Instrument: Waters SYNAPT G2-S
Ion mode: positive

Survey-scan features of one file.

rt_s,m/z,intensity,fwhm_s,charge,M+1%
84,212.103,1.6e3,6,-,-
84,315.104,7.9e2,30,-,-
85,136.087,1.9e3,12,-,-
85,268.094,1.6e3,18,-,-
85,170.092,1.3e3,11,-,-
85,251.088,1.1e3,10,-,-
85,152.082,8.2e2,15,-,-
85,290.136,7.2e2,31,-,-
85,527.006,7.0e2,10,-,-
85,301.950,6.7e2,10,-,-
85,437.100,6.5e2,12,-,-
85,269.111,5.4e2,11,-,-
85,247.134,5.2e2,8,-,-
85,153.102,5.2e2,6,-,-
86,230.092,1.9e3,13,-,-
86,292.059,5.0e2,14,-,-
87,284.110,2.7e3,24,-,-
87,248.102,1.9e3,12,-,-
87,283.978,1.7e3,20,-,-
87,374.121,1.7e3,19,1,33
87,290.175,7.3e2,5,-,-
87,439.099,6.6e2,13,-,-
87,450.098,6.0e2,7,-,-
87,269.993,5.7e2,21,-,-
87,180.075,5.6e2,11,-,-
87,176.043,5.0e2,14,-,-
88,409.181,1.8e3,10,-,-
88,455.073,1.7e3,10,1,33
88,287.146,1.5e3,31,-,-
88,195.076,1.4e3,12,-,-
88,197.103,1.4e3,25,-,-
88,234.085,1.1e3,9,-,-
88,370.959,9.8e2,11,-,-
88,270.095,9.6e2,19,-,-
88,148.076,8.8e2,8,-,-
88,265.117,8.3e2,5,-,-
88,308.085,7.6e2,14,-,-
88,246.110,7.4e2,13,-,-
88,317.099,6.6e2,12,-,-
88,179.118,6.6e2,15,-,-
88,358.146,6.5e2,16,-,-
88,148.112,5.9e2,9,-,-
88,195.149,5.9e2,17,-,-
88,151.076,5.8e2,26,-,-
88,383.109,5.6e2,12,-,-
88,321.030,5.6e2,24,-,-
88,168.078,5.5e2,20,-,-
88,180.073,5.2e2,7,-,-
88,197.092,5.0e2,5,-,-
88,134.027,4.9e2,16,-,-
88,175.123,4.9e2,21,-,-
89,166.123,2.6e3,10,-,-
89,417.120,2.3e3,10,-,-
89,151.123,1.9e3,8,-,-
89,208.096,1.8e3,15,-,-
89,212.164,1.6e3,6,-,-
89,119.035,1.3e3,9,-,-
89,301.125,1.2e3,15,-,-
89,249.069,1.2e3,24,-,-
89,550.627,1.1e3,27,-,-
89,216.064,1.1e3,9,-,-
89,271.059,1.0e3,9,-,-
89,211.108,1.0e3,11,-,-
89,192.138,1.0e3,10,-,-
89,204.123,9.8e2,4,-,-
89,207.149,9.7e2,10,-,-
89,224.128,9.5e2,11,-,-
89,195.102,9.0e2,8,-,-
89,163.075,8.5e2,13,-,-
89,212.128,8.1e2,14,-,-
89,219.114,8.1e2,11,-,-
89,235.133,8.0e2,10,-,-
89,221.091,7.8e2,27,-,-
89,159.008,7.6e2,14,-,-
89,123.079,7.6e2,11,-,-
89,174.092,7.6e2,19,-,-
89,158.118,7.5e2,9,-,-
89,109.101,7.3e2,11,-,-
89,297.167,7.3e2,27,-,-
89,178.122,7.1e2,8,-,-
89,249.125,6.8e2,12,-,-
89,186.123,6.6e2,29,-,-
89,143.072,6.2e2,7,-,-
89,238.143,6.2e2,14,-,-
89,310.075,6.2e2,6,-,-
89,185.094,6.1e2,11,-,-
89,148.097,5.8e2,10,-,-
89,201.125,5.5e2,12,-,-
89,284.149,5.4e2,9,-,-
89,191.106,5.4e2,18,-,-
89,190.107,5.4e2,29,-,-
90,122.024,2.4e3,19,-,-
90,372.237,2.2e3,37,1,27
90,244.118,2.2e3,20,-,-
90,417.116,2.1e3,8,-,-
90,240.268,1.8e3,21,-,-
90,210.076,1.1e3,11,-,-
90,282.112,1.1e3,8,-,-
90,186.088,9.1e2,16,-,-
90,283.075,8.7e2,19,-,-
90,194.128,8.2e2,16,-,-
90,272.111,7.4e2,33,-,-
90,214.108,7.2e2,48,-,-
90,208.169,6.9e2,7,-,-
90,283.124,6.4e2,6,-,-
90,354.985,6.1e2,11,-,-
90,313.131,6.1e2,12,-,-
90,172.097,6.0e2,18,-,-
90,152.034,6.0e2,26,-,-
90,181.086,5.7e2,37,-,-
90,200.091,5.7e2,9,-,-
90,141.055,5.2e2,12,-,-
90,209.153,5.1e2,14,-,-
90,119.060,4.9e2,7,-,-
90,135.055,4.8e2,20,-,-
91,133.043,2.3e3,5,-,-
91,230.138,1.9e3,15,1,24
91,188.073,1.8e3,14,-,-
91,137.059,1.5e3,10,-,-
91,173.092,1.3e3,10,-,-
91,248.126,1.3e3,11,-,-
91,226.144,1.2e3,20,-,-
91,138.055,1.1e3,16,-,-
91,310.146,9.4e2,38,-,-
91,154.061,8.1e2,17,-,-
91,412.142,8.0e2,17,-,-
91,251.102,7.6e2,12,-,-
91,267.133,6.8e2,11,-,-
91,140.034,6.5e2,25,-,-
91,127.123,6.4e2,7,-,-
91,229.118,6.0e2,16,-,-
91,231.082,5.7e2,11,-,-
91,126.022,5.7e2,13,-,-
91,316.120,5.7e2,8,-,-
91,215.103,5.7e2,11,-,-
91,226.180,5.3e2,13,-,-
91,135.080,5.2e2,26,-,-
91,128.082,5.2e2,21,-,-
91,240.085,4.8e2,14,-,-
92,257.113,2.3e3,14,-,-
92,362.369,1.4e3,36,-,-
92,207.115,1.2e3,13,-,-
92,149.096,9.6e2,14,-,-
92,191.119,8.8e2,15,-,-
92,109.076,8.7e2,8,-,-
92,127.087,7.4e2,8,-,-
92,332.115,7.2e2,17,-,-
92,439.173,6.9e2,9,-,-
92,303.140,6.0e2,6,-,-
92,179.071,5.3e2,10,-,-
92,213.105,5.1e2,7,-,-
92,133.101,4.9e2,18,-,-
93,135.091,1.7e3,5,-,-
93,190.087,1.6e3,8,-,-
93,268.300,1.1e3,29,-,-
93,283.104,8.5e2,3,-,-
93,200.127,6.2e2,28,-,-
93,124.039,5.9e2,16,-,-
93,186.148,5.6e2,13,-,-
94,200.106,1.0e3,10,-,-
94,143.081,9.3e2,16,-,-
94,613.180,7.7e2,21,-,-
94,171.114,6.3e2,22,-,-
94,189.127,4.8e2,11,-,-
95,132.102,1.6e3,11,-,-
95,760.219,1.5e3,29,-,-
95,170.118,1.4e3,9,-,-
95,188.128,9.2e2,13,-,-
95,279.093,9.1e2,26,-,-
95,305.303,8.7e2,23,-,-
95,425.159,8.6e2,7,-,-
95,388.393,7.9e2,10,-,-
95,208.133,7.4e2,13,-,-
95,487.505,7.1e2,66,-,-
95,283.118,4.9e2,9,-,-
95,146.118,4.8e2,13,-,-
96,147.092,2.0e3,11,-,-
96,248.149,1.3e3,15,-,-
96,551.631,5.4e2,24,-,-
97,835.237,6.3e2,20,-,-
97,613.188,5.4e2,9,-,-
97,262.025,4.9e2,21,-,-
99,284.331,1.5e3,31,-,-
99,137.107,1.3e3,14,-,-
99,536.164,1.2e3,80,1,51
99,200.164,9.4e2,18,-,-
99,246.050,7.3e2,23,-,-
99,152.064,4.9e2,5,-,-
101,152.022,1.3e3,32,-,-
101,122.047,1.1e3,23,-,-
101,291.045,6.1e2,25,-,-
101,210.087,4.8e2,18,-,-
102,163.123,2.4e3,9,-,-
102,172.144,5.0e2,13,-,-
102,122.096,5.0e2,16,-,-
102,344.152,5.0e2,13,-,-
103,152.107,1.4e3,28,-,-
103,232.153,6.1e2,10,-,-
104,126.091,7.7e2,10,-,-
104,116.070,5.3e2,30,-,-
105,169.133,1.7e3,5,-,-
105,184.133,1.2e3,5,-,-
106,106.029,1.1e3,25,-,-
107,136.048,1.8e3,30,-,-
107,212.034,6.7e2,27,-,-
108,289.046,1.1e3,31,-,-
108,224.017,8.9e2,22,-,-
108,180.149,8.4e2,6,-,-
108,309.004,6.5e2,28,-,-
109,178.134,1.3e3,6,-,-
110,293.029,6.9e2,26,-,-
111,193.133,1.3e3,11,-,-
111,164.107,7.1e2,13,-,-
111,223.022,5.8e2,19,-,-
111,119.060,5.7e2,15,-,-
111,403.117,5.0e2,14,-,-
112,149.071,1.3e3,11,-,-
112,134.097,1.2e3,9,-,-
112,124.050,1.0e3,15,-,-
112,151.076,9.2e2,6,-,-
112,115.062,8.6e2,28,-,-
113,210.185,2.2e3,9,1,16
113,159.092,6.5e2,13,-,-
115,181.133,1.1e3,10,-,-
115,121.076,7.4e2,10,-,-
115,133.076,6.4e2,6,-,-
115,308.085,5.4e2,8,-,-
116,245.095,9.3e2,8,-,-
116,141.102,7.2e2,12,-,-
116,185.072,5.2e2,7,-,-
117,206.046,2.1e3,29,-,-
117,146.117,8.8e2,8,-,-
117,297.122,7.8e2,23,-,-
118,331.071,1.1e3,19,-,-
118,139.123,1.0e3,6,-,-
118,218.012,7.1e2,28,-,-
118,520.336,5.2e2,4,-,-
119,128.107,9.9e2,5,-,-
119,269.107,8.6e2,11,-,-
120,496.340,7.5e2,7,-,-
120,392.188,5.5e2,13,-,-
121,124.076,1.5e3,7,-,-
121,148.076,1.2e3,24,-,-
122,183.113,2.7e3,15,1,16
122,224.029,8.9e2,25,-,-
122,419.051,4.9e2,12,-,-
124,118.122,2.6e3,6,-,-
124,121.065,1.8e3,9,-,-
124,152.107,1.7e3,15,-,-
124,479.070,1.4e3,13,-,-
124,240.003,8.4e2,26,-,-
124,255.977,7.4e2,22,-,-
125,397.069,1.5e3,11,-,-
125,495.043,1.1e3,11,-,-
125,463.254,7.0e2,33,-,-
126,129.102,2.4e3,6,-,-
126,167.118,1.4e3,9,-,-
126,371.166,9.6e2,11,-,-
126,128.082,9.3e2,16,-,-
126,425.157,9.0e2,12,-,-
126,409.182,8.9e2,11,-,-
126,244.154,7.0e2,11,-,-
126,218.139,6.9e2,10,-,-
126,151.097,5.9e2,6,-,-
127,227.139,2.0e3,8,-,-
127,316.211,2.0e3,25,-,-
127,255.074,1.6e3,14,-,-
127,372.237,1.5e3,13,-,-
127,134.060,1.5e3,8,-,-
127,149.060,1.4e3,7,-,-
127,210.087,1.2e3,7,-,-
127,482.359,1.2e3,8,-,-
127,182.081,1.2e3,21,-,-
127,122.060,1.1e3,8,-,-
127,126.077,1.1e3,6,-,-
127,169.133,1.1e3,14,-,-
127,106.065,8.7e2,10,-,-
127,249.069,8.6e2,7,-,-
127,272.095,8.1e2,26,-,-
127,202.047,7.8e2,14,-,-
127,296.064,7.3e2,25,-,-
127,145.134,6.5e2,6,-,-
127,309.048,6.3e2,12,-,-
127,312.129,6.0e2,26,-,-
127,193.097,5.7e2,35,-,-
127,188.107,5.1e2,23,-,-
128,336.070,2.4e3,7,1,16
128,154.072,2.0e3,8,-,-
128,266.137,1.5e3,14,-,-
128,270.094,1.4e3,10,-,-
128,320.096,1.3e3,10,-,-
128,246.133,1.2e3,29,-,-
128,216.102,1.1e3,8,-,-
128,123.092,1.0e3,8,-,-
128,404.110,9.5e2,8,-,-
128,229.119,7.4e2,16,-,-
128,264.038,7.3e2,10,-,-
128,278.137,7.2e2,11,-,-
128,127.070,6.7e2,23,-,-
128,293.136,6.1e2,8,-,-
128,181.072,6.1e2,13,-,-
128,188.126,6.0e2,33,-,-
128,140.070,5.8e2,13,-,-
128,265.118,5.8e2,9,-,-
128,289.125,5.7e2,10,-,-
128,286.069,5.5e2,11,-,-
128,236.091,5.4e2,12,-,-
128,302.195,5.4e2,6,-,-
128,184.108,5.2e2,8,-,-
128,411.199,5.0e2,8,-,-
128,209.117,4.9e2,28,-,-
128,292.152,4.9e2,13,-,-
128,280.116,4.7e2,8,-,-
129,300.216,2.6e3,8,-,-
129,301.213,2.5e3,12,1,17
129,238.105,2.5e3,12,-,-
129,187.123,2.2e3,30,-,-
129,135.092,2.0e3,7,-,-
129,208.071,1.6e3,18,-,-
129,280.093,1.4e3,10,-,-
129,248.090,1.3e3,7,-,-
129,252.159,1.2e3,14,-,-
129,298.114,1.1e3,36,-,-
129,293.074,1.0e3,11,-,-
129,289.118,1.0e3,14,-,-
129,248.064,9.9e2,12,-,-
129,399.127,8.4e2,18,-,-
129,415.100,8.1e2,13,-,-
129,211.108,7.8e2,34,-,-
129,326.072,7.7e2,12,-,-
129,242.102,7.5e2,13,-,-
129,350.085,7.3e2,11,-,-
129,242.115,7.0e2,11,-,-
129,256.117,6.9e2,18,-,-
129,427.171,6.3e2,8,-,-
129,203.035,6.1e2,11,-,-
129,248.126,6.1e2,11,-,-
129,171.113,5.9e2,9,-,-
129,308.149,5.8e2,17,-,-
129,254.079,5.7e2,16,-,-
129,281.093,5.7e2,10,-,-
129,231.138,5.6e2,10,-,-
129,267.136,5.1e2,15,-,-
129,523.148,5.0e2,6,-,-
129,177.127,4.8e2,17,-,-
129,238.143,4.8e2,8,-,-
131,313.031,2.4e3,12,-,-
131,264.121,1.7e3,11,-,-
131,167.056,1.5e3,11,-,-
131,242.139,1.5e3,10,-,-
131,208.096,1.5e3,20,-,-
131,291.083,1.3e3,13,-,-
131,226.144,1.2e3,29,-,-
131,239.105,1.1e3,18,-,-
131,212.091,1.1e3,24,-,-
131,374.253,1.1e3,27,-,-
131,209.103,1.0e3,25,-,-
131,252.120,9.6e2,16,-,-
131,205.098,9.5e2,24,-,-
131,202.096,7.7e2,24,-,-
131,165.065,7.6e2,15,-,-
131,235.133,7.4e2,16,-,-
131,464.096,7.2e2,11,-,-
131,260.078,7.1e2,8,-,-
131,194.118,7.0e2,16,-,-
131,217.097,6.5e2,15,-,-
131,267.080,5.9e2,15,-,-
131,220.132,5.7e2,10,-,-
131,234.095,5.7e2,16,-,-
131,176.107,5.7e2,22,-,-
131,225.123,5.5e2,37,-,-
131,123.055,5.4e2,17,-,-
131,221.129,5.3e2,20,-,-
131,445.113,4.8e2,22,-,-
132,202.107,2.0e3,13,-,-
132,185.129,1.4e3,6,-,-
132,130.086,1.4e3,27,-,-
132,350.123,1.3e3,35,-,-
132,271.047,9.7e2,9,-,-
132,267.102,8.1e2,6,-,-
132,187.108,7.9e2,24,-,-
132,310.146,7.8e2,18,-,-
132,309.109,7.7e2,17,-,-
132,140.053,7.0e2,21,-,-
132,214.107,6.7e2,22,-,-
132,313.071,6.6e2,18,-,-
132,326.195,6.2e2,10,-,-
132,226.180,6.0e2,13,-,-
132,203.112,5.7e2,7,-,-
132,261.088,5.6e2,22,-,-
132,463.095,5.6e2,6,-,-
132,489.102,5.4e2,30,-,-
132,220.096,5.2e2,15,-,-
132,128.027,5.1e2,16,-,-
132,328.212,5.0e2,31,-,-
132,158.094,4.9e2,20,-,-
132,168.101,4.8e2,18,-,-
133,179.118,2.3e3,7,-,-
133,125.107,1.4e3,5,-,-
133,308.104,1.3e3,22,-,-
